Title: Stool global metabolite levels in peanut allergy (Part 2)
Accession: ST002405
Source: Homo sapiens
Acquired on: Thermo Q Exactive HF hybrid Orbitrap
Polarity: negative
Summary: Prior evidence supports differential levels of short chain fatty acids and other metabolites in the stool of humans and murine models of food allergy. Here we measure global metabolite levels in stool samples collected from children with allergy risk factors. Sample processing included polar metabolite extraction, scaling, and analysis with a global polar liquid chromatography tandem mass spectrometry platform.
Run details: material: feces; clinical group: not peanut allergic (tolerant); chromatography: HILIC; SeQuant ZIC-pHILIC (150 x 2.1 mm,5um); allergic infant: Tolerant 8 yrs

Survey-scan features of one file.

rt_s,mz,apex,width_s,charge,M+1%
1089,89.0079,4.9e4,13,-,-
1091,317.1465,2.4e5,30,1,9
1091,94.9918,4.9e4,44,-,-
1093,105.9350,4.8e4,32,-,-
1096,89.0082,4.7e4,9,-,-
1098,101.0234,6.2e4,29,-,-
1100,89.0387,5.0e4,44,-,-
1102,91.0388,7.6e4,55,-,-
1102,93.0003,7.1e4,133,-,-
1104,250.1194,6.5e4,20,-,-
1104,94.9918,6.1e4,13,-,-
1104,117.0184,4.7e4,47,-,-
1104,116.9277,4.1e4,43,-,-
1106,222.9145,9.9e4,88,-,-
1106,89.0382,4.3e4,5,-,-
1119,140.9649,7.1e4,141,-,-
1121,89.0078,4.4e4,8,-,-
1121,89.0382,4.2e4,6,-,-
1122,94.9918,6.5e4,14,-,-
1123,294.9034,6.9e4,87,-,-
1126,180.9575,5.6e4,95,-,-
1127,74.9927,1.3e5,179,1,8
1127,112.9364,8.2e4,13,-,-
1128,156.9425,1.8e5,152,-,-
1130,328.8791,4.4e4,78,-,-
1131,96.9763,4.5e4,14,-,-
1131,246.9296,4.3e4,83,-,-
1132,262.9073,3.9e4,90,-,-
1134,188.9388,2.7e5,225,-,-
1134,228.9315,1.6e5,87,-,-
1135,121.0286,2.0e5,404,-,-
1135,334.8959,4.6e4,77,-,-
1140,94.9918,7.2e4,16,-,-
1140,101.0234,6.4e4,34,-,-
1143,96.9763,4.4e4,29,-,-
1144,89.0083,5.2e4,7,-,-
1148,117.0185,5.3e4,22,-,-
1151,145.0654,9.8e4,8,-,-
1151,96.9590,5.0e4,52,-,-
1154,129.0549,6.0e4,133,-,-
